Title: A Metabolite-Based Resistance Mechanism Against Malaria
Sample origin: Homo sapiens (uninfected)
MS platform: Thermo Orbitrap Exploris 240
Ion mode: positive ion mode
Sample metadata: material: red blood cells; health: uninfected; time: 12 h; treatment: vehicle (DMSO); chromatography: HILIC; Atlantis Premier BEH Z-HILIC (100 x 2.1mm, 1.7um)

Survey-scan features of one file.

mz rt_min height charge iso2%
798.842 17.30 1.0e5 - -
779.244 17.30 1.0e5 - -
800.734 17.30 9.8e4 - -
841.890 17.30 8.6e4 3 -
837.108 17.30 7.7e4 - -
891.704 17.30 6.8e4 - -
837.887 17.30 5.9e4 - -
800.894 17.30 5.5e4 - -
843.612 17.32 5.1e5 - -
190.979 17.32 2.7e5 - -
846.831 17.32 1.7e5 - -
846.608 17.32 1.4e5 - -
714.809 17.32 1.3e5 - -
894.350 17.32 1.1e5 - -
844.776 17.32 1.0e5 3 -
799.791 17.32 9.2e4 - -
837.999 17.32 9.0e4 - -
762.149 17.32 7.7e4 - -
838.609 17.32 7.3e4 - -
839.222 17.32 7.0e4 - -
796.526 17.32 6.8e4 - -
845.605 17.32 6.3e4 - -
721.383 17.33 1.8e5 - -
894.114 17.33 1.2e5 - -
891.296 17.33 1.1e5 - -
757.652 17.33 1.1e5 - -
894.408 17.33 1.1e5 - -
893.877 17.33 1.0e5 - -
896.644 17.33 8.7e4 - -
758.452 17.33 8.6e4 - -
800.472 17.33 8.0e4 - -
796.685 17.33 7.6e4 - -
896.446 17.33 6.6e4 - -
125.071 17.33 5.9e4 - -
797.475 17.35 2.5e5 - -
796.368 17.35 1.6e5 - -
838.999 17.35 1.3e5 - -
796.579 17.35 7.7e4 - -
839.776 17.35 7.3e4 - -
799.890 17.35 6.9e4 - -
894.584 17.35 6.7e4 - -
845.223 17.35 5.8e4 - -
723.145 17.36 1.6e5 - -
889.705 17.36 1.3e5 - -
800.209 17.36 1.1e5 - -
890.056 17.36 9.3e4 - -
850.165 17.36 8.3e4 - -
839.109 17.36 8.3e4 - -
839.719 17.36 6.3e4 - -
130.086 17.36 5.8e4 - -
843.056 17.36 5.8e4 - -
194.117 17.38 3.3e5 - -
847.052 17.38 8.9e4 - -
896.367 17.38 7.9e4 - -
842.167 17.40 1.2e5 - -
887.995 17.40 7.2e4 - -
758.600 17.40 5.4e4 - -
723.479 17.40 5.2e4 - -
100.112 17.41 1.7e5 - -
888.173 17.41 8.1e4 - -
839.387 17.41 7.0e4 - -
844.112 17.41 4.7e4 - -
217.191 17.44 4.6e4 - -
846.716 17.46 6.5e4 - -
840.610 17.46 5.8e4 - -
374.301 17.49 7.5e4 - -
273.254 17.49 6.2e4 - -
759.202 17.49 4.7e4 - -
115.123 17.57 5.2e5 1 -
113.107 17.57 4.7e5 - -
88.075 17.57 3.0e5 - -
194.117 17.57 2.9e5 - -
156.149 17.57 7.4e4 - -
159.149 17.57 6.1e4 - -
114.091 17.58 1.3e5 - -
182.165 17.58 1.2e5 - -
116.107 17.58 1.1e5 - -
143.154 17.58 9.6e4 - -
117.139 17.58 5.2e4 - -
144.138 17.58 5.0e4 - -
157.133 17.64 1.1e5 - -
210.196 17.64 5.8e4 - -
75.093 17.64 5.2e4 - -
194.117 17.67 2.9e5 - -
171.149 17.67 2.4e5 - -
194.117 17.81 2.5e5 - -
171.149 17.84 2.5e5 - -
113.107 17.86 3.0e5 - -
85.076 17.94 1.2e5 - -
194.117 17.97 2.1e5 - -
98.071 18.03 3.4e5 - -
113.107 18.04 2.9e5 - -
98.071 18.09 5.1e5 - -
124.087 18.09 8.2e4 - -
85.076 18.12 2.7e5 - -
113.107 18.14 3.1e5 - -
98.071 18.18 2.1e5 - -
111.091 18.20 4.8e5 - -
76.039 18.21 2.4e5 - -
98.071 18.29 3.0e5 - -
124.087 18.29 8.6e4 - -
87.091 18.29 7.7e4 - -
98.071 18.38 2.1e5 - -
124.087 18.38 7.0e4 - -
98.071 18.49 2.4e5 - -
87.091 18.49 1.0e5 - -
124.087 18.49 7.8e4 - -
131.081 18.49 6.6e4 - -
110.071 18.49 4.7e4 - -
98.071 18.66 2.4e5 - -
124.087 18.66 8.0e4 - -
124.087 18.72 7.4e4 - -
131.081 18.72 6.7e4 - -
110.071 18.72 5.0e4 - -
194.117 18.77 1.1e5 - -
124.087 18.80 1.0e5 - -
81.045 18.86 9.4e4 - -
113.071 18.86 5.0e4 - -
98.071 18.88 4.9e5 - -
124.087 18.88 1.7e5 - -
131.081 18.88 9.1e4 - -
110.071 18.88 8.5e4 - -
87.091 18.88 7.5e4 - -
194.117 18.91 1.1e5 - -
98.071 19.06 2.8e5 - -
87.091 19.06 1.5e5 - -
124.087 19.06 1.3e5 - -
131.081 19.06 7.5e4 - -
110.071 19.06 7.1e4 - -
129.066 19.06 5.5e4 - -
81.045 19.06 5.4e4 - -
76.039 19.13 2.7e5 1 -
98.071 19.16 2.7e5 - -
124.087 19.16 1.3e5 - -
194.117 19.16 1.2e5 - -
131.081 19.16 8.7e4 - -
110.071 19.16 6.6e4 - -
60.044 19.25 4.4e5 - -
98.071 19.25 2.8e5 - -
124.087 19.25 1.3e5 - -
131.081 19.25 1.0e5 - -
81.045 19.25 6.0e4 - -
194.117 19.27 1.2e5 - -
98.071 19.36 3.9e5 - -
124.087 19.36 1.4e5 - -
81.045 19.36 6.6e4 - -
87.091 19.36 6.2e4 - -
131.081 19.40 1.3e5 - -
86.079 19.40 6.4e4 - -
112.087 19.40 5.3e4 - -
103.086 19.40 4.9e4 - -
98.071 19.54 4.9e5 - -
60.044 19.54 4.7e5 - -
124.087 19.54 2.2e5 - -
194.117 19.54 1.2e5 - -
131.081 19.54 9.9e4 - -
81.045 19.54 9.6e4 - -
87.091 19.54 9.1e4 - -
113.071 19.54 5.4e4 - -
98.071 19.67 2.8e5 - -
124.087 19.70 2.1e5 - -
131.081 19.70 1.3e5 - -
87.091 19.70 1.1e5 - -
81.045 19.70 1.1e5 - -
126.102 19.70 6.4e4 - -
113.071 19.70 6.2e4 - -
86.079 19.70 5.8e4 - -
194.117 19.77 1.3e5 - -
194.117 19.84 1.3e5 - -
